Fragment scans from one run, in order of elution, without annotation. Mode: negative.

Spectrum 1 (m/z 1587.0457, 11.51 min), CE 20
857.5172=100
883.5317=34
1587.0546=18
331.0200=7
175.5424=7
1443.0573=6
1447.0643=5
884.5411=5
764.0734=5
1420.8057=5

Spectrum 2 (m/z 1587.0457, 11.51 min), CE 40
857.5174=100
883.5329=40
884.5366=13
858.5189=12
883.5977=6
604.8323=4
663.0178=3
459.8678=3
282.2515=3
1292.2709=3

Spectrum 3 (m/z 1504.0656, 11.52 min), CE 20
774.5294=100
714.5039=36
1504.0560=23
1444.0381=12
710.3949=8
775.5408=7
108.5997=6
716.5022=6
800.5400=5
748.5215=5

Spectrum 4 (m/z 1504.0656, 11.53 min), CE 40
714.5073=100
774.5224=32
253.2148=14
1249.4565=8
715.5056=7
887.0234=5
1486.1725=4
515.0293=4
865.5713=3
1290.0137=3

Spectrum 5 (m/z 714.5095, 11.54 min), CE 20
547.0427=100
423.1122=95
115.0382=86
554.9815=83
450.9504=77
509.2386=75
479.0221=74
112.9878=71
388.0624=65
348.0095=64

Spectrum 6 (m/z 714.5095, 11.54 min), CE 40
373.9719=100
130.9901=97
455.9995=87
503.9755=85
490.9691=65
352.9968=56
274.9931=53
591.0033=52
459.9687=52
443.0390=49

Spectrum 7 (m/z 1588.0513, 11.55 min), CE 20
857.5164=100
858.5165=67
883.5332=41
1588.0499=37
884.5281=29
1360.0359=12
597.2587=12
564.9465=12
1520.6881=12
557.0063=11

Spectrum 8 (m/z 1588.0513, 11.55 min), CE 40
858.5214=100
857.5187=84
883.5300=67
884.5364=50
112.9848=18
807.4607=13
815.5386=12
885.5331=11
714.5088=10
203.0282=9

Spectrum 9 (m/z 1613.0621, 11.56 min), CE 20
883.5320=100
1613.0640=17
857.5204=15
884.5313=7
264.8612=6
547.4630=6
579.2804=5
833.5164=5
1491.9039=5
1466.0897=4

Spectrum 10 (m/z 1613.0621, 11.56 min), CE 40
883.5319=100
884.5305=8
857.5199=7
241.0083=4
857.4448=3
279.8810=3
834.5190=3
281.2476=3
858.5005=2
909.5436=2

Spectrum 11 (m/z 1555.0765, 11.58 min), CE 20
774.5238=100
1555.0618=44
301.2164=40
368.9934=37
824.5456=36
775.5357=28
714.4964=27
162.9805=23
825.5513=23
825.6172=22

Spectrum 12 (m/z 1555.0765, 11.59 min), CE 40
764.5280=100
715.5076=98
765.5253=87
774.5276=53
714.5043=50
269.0477=47
611.4814=41
221.0011=33
787.2569=30
814.0048=28

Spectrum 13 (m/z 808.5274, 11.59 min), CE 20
748.5233=100
327.2337=16
588.0049=12
256.2346=12
771.0847=10
335.9954=10
177.1617=10
154.0122=9
299.2004=9
363.1657=9

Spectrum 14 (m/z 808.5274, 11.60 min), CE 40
253.2176=100
254.2254=36
259.0237=34
241.0096=28
645.7742=27
349.2184=27
420.2829=25
136.9973=23
255.2367=23
191.1779=18

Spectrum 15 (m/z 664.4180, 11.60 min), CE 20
151.0390=100
431.0120=93
343.0001=78
397.9505=75
608.1394=72
461.0143=71
621.0388=68
255.2313=67
454.0001=57
244.1277=56

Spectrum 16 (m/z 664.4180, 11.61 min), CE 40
316.9818=100
500.3741=68
169.0853=66
248.9948=64
409.9967=56
125.0954=55
264.0302=52
210.9972=49
528.0366=44
361.9819=43

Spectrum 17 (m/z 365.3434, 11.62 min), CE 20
365.3408=100
279.9907=5
121.1565=1
319.7764=1
282.8527=1
279.6989=1
106.9357=1
251.9941=1
152.9003=1
225.1753=1

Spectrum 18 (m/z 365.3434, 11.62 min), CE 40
173.9981=100
180.9884=98
217.0027=70
228.9893=41
329.2900=32
323.9117=22
331.8311=19
259.9649=13
131.0436=11
304.0283=11

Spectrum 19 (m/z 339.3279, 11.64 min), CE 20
339.3288=100
252.1539=11
271.0023=10
182.9814=8
186.8999=4
143.1432=3
332.3062=3
335.0052=3
197.9722=2
203.0942=2

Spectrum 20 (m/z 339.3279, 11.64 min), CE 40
112.9843=100
127.0015=89
235.8659=66
157.9566=59
195.0079=45
149.0212=37
128.9352=29
216.0108=28
150.8184=23
201.9127=13

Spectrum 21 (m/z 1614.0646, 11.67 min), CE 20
884.5411=100
883.5350=65
1614.0658=28
858.5222=8
860.5349=8
883.7531=7
822.2985=6
747.5025=5
881.2010=5
884.4769=5

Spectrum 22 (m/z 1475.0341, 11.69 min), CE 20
745.5003=100
1475.0315=37
685.5268=7
1290.1412=5
746.5013=5
719.4860=4
685.4640=4
761.5054=4
746.4623=4
774.5289=3

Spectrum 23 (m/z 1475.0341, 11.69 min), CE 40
745.5018=100
746.5042=10
281.2506=8
714.5017=5
152.9951=5
879.5822=5
685.5293=5
1012.0087=3
614.0085=3
1108.0143=3

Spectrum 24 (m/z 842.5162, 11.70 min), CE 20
112.9859=100
413.0334=17
616.0289=13
253.2215=12
363.2807=12
486.9925=11
598.1821=10
527.9774=10
779.0557=10
619.0023=8

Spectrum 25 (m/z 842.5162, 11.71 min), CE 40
415.9357=100
419.0114=93
501.9988=88
395.0130=83
308.2567=80
557.9888=71
619.0305=62
617.0308=58
741.9774=57
738.5879=45

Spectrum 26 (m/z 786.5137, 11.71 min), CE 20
786.5146=100
327.2308=72
726.5142=39
283.2427=37
279.2330=35
524.2820=24
476.2898=23
422.0042=22
140.0124=22
253.2167=21

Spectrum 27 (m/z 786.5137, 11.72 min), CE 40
279.2318=100
112.9983=43
539.9946=38
283.2346=31
283.2636=29
307.2675=27
512.9804=27
494.9917=27
255.2338=27
308.2642=27

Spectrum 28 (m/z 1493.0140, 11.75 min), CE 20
746.5043=100
745.5011=79
1493.0022=19
747.5070=17
1233.4839=14
444.9866=9
281.2379=6
1475.0764=6
1076.4558=5
1458.8289=4

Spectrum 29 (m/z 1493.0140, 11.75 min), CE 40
745.5038=100
746.5028=69
464.2492=15
253.2208=11
630.5162=11
280.2339=8
747.5228=7
481.2429=7
746.6283=5
1269.0148=5

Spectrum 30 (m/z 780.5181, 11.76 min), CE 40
303.2356=100
259.2456=67
251.2047=62
279.2350=61
408.9843=61
614.9918=36
724.5074=34
271.2254=34
427.0220=34
780.5264=33

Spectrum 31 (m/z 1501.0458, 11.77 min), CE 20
745.5026=100
1501.0500=54
798.5479=9
269.5220=9
746.4990=9
140.0104=9
1457.1866=8
1465.0857=7
800.5587=7
767.9543=6

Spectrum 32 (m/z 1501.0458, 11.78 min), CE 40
745.4989=100
746.5076=18
797.5324=6
787.5367=5
697.9996=4
1398.9301=4
1074.0375=4
926.5096=4
864.0904=4
253.2174=3

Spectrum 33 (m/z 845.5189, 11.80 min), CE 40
241.0089=100
223.0002=49
255.2312=39
291.2262=37
269.2445=32
297.0332=29
152.9926=27
845.5181=25
106.0651=22
405.2362=22

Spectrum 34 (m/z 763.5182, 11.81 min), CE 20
763.5119=100
703.5114=56
301.2186=37
303.2347=27
281.2472=25
254.2225=21
241.2152=18
304.2354=17
467.3015=17
257.2243=16

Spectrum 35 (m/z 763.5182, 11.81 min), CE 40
241.2164=100
242.2170=81
281.2481=72
253.2173=52
303.2258=51
254.2230=43
279.2315=39
280.2310=39
196.0384=29
255.2333=26

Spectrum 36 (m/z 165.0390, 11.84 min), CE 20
135.8227=100
129.8248=75
161.8779=73
129.1364=59
104.1080=54

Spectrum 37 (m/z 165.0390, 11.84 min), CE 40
120.7206=100
112.4999=81
109.4818=63
155.0314=62
149.5101=50
127.5295=44
121.3709=38
133.2218=38
135.0580=31
148.5933=31

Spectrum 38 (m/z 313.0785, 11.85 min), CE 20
251.2398=100
181.0071=93
168.9904=64
248.9733=20
251.2772=10
123.8656=8
290.1268=7
131.0199=6
181.0526=4
251.3120=3

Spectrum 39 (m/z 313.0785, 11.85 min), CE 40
166.9896=100
240.2194=11
308.7079=10
278.3139=8
207.0054=5
169.9448=4

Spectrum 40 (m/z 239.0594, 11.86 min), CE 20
168.9866=100
203.9462=48
218.1154=17
180.1135=15
236.7349=12
170.1715=12
218.7474=8
102.8832=6
146.8650=6
188.9398=6

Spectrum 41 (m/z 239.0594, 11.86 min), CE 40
231.7618=100
116.1442=95
209.0362=89
213.9659=89
122.9618=89

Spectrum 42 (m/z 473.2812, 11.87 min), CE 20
473.2831=100
285.9817=13
280.0023=10
282.0000=9
352.9822=9
127.0386=8
215.0108=8
374.0470=8
286.0146=7
355.2896=6

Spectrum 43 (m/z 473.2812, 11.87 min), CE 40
473.2804=100
205.1590=38
241.0077=13
267.9945=13
115.0381=12
459.2686=11
312.9217=9
323.0592=9
322.0304=7
307.0011=6

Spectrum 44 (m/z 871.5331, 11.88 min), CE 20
871.5325=100
579.3054=14
728.0306=13
351.0124=13
269.0062=11
267.2138=10
509.9759=8
607.0175=7
222.9986=6
681.1593=6

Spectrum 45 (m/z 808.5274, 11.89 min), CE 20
303.2274=100
721.4808=66
748.5375=56
417.2390=42
143.0607=28
490.9987=28
436.2768=27
281.2523=26
536.3915=26
253.2158=24

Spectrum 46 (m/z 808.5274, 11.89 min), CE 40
281.2484=100
303.2319=97
152.9930=57
436.0044=46
426.9803=44
494.0189=43
254.2186=41
255.2337=40
282.9907=40
285.2100=36

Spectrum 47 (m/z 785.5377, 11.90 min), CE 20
785.5302=100
725.5314=40
303.2334=23
281.2477=15
277.2164=15
493.0131=14
267.2346=12
293.2448=11
729.0738=11
321.2768=11

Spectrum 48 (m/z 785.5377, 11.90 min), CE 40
281.2480=100
293.2466=85
295.2664=58
303.2332=42
307.2660=35
279.2292=33
230.9818=30
267.2345=27
623.0242=21
661.0492=21

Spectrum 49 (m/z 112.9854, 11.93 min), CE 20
104.8893=100
105.8599=41
108.3280=19
106.4043=16
103.1234=16

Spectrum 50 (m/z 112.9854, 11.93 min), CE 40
102.9435=100
106.8639=86
105.9205=43
111.0187=43

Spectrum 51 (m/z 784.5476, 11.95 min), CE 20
724.5284=100
303.2325=47
697.4788=29
725.5292=24
152.9964=18
281.2429=13
293.2495=11
577.0483=11
327.0242=9
321.2316=9

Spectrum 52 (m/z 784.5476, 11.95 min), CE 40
303.2323=100
281.2482=32
438.2935=23
349.2130=20
277.2168=19
205.1970=18
182.9905=13
241.1758=13
306.2337=12
174.1044=12

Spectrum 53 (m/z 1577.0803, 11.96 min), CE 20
828.5568=100
771.5181=63
1577.0822=35
829.5662=12
772.5203=10
827.5545=8
665.0209=7
1414.9995=6
748.5255=6
859.5085=6

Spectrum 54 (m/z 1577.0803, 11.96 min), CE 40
771.5162=100
828.5613=77
279.2311=16
859.5349=16
829.5676=15
772.5209=13
1338.0770=13
747.5167=11
745.4924=7
847.5428=6

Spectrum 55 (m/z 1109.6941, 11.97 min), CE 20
1063.6877=100
1064.6906=21
161.8638=3
1046.1798=2
784.9930=2
826.0306=2
280.2633=2
299.0196=2
336.0051=2
319.0037=1

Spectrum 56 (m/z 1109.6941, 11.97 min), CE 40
1063.6884=100
860.6069=18
1064.6891=13
100.0376=11
861.6165=9
101.0253=6
1020.4750=6
137.0846=5
680.5452=5
184.0610=4

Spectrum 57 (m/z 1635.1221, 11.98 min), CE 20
828.5627=100
829.5674=57
1635.1222=22
859.5374=7
920.9844=7
391.1778=5
860.5601=4
828.9616=4
350.5251=4
871.5443=3

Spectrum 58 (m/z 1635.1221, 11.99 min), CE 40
828.5627=100
829.5658=81
859.5364=12
1220.0446=9
541.2595=7
830.5652=7
1635.1300=7
762.5098=6
715.2582=6
980.9934=6

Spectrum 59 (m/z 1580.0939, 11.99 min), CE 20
774.5333=100
1580.0912=74
773.5325=54
1314.1367=23
1105.7114=23
746.5176=16
212.9554=16
1570.8101=15
747.5059=14
828.5092=10

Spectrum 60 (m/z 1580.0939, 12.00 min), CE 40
773.5304=100
774.5342=79
281.2483=42
747.5201=30
748.5142=18
790.5370=16
1311.0491=11
1122.0536=9
358.9856=9
1454.6097=9

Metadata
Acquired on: Agilent 6560 Ion Mobility
Run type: pooled QC
Method: negative mode, DDA, reversed phase lipidomics
Sample: material: Kidney; chromatography: Reversed phase; Thermo Hypersil GOLD aQ (100 x 2.1mm,1.9um)
Project: Hypertonic stress promotes intracellular lipid accumulation via glutamine anaplerosis
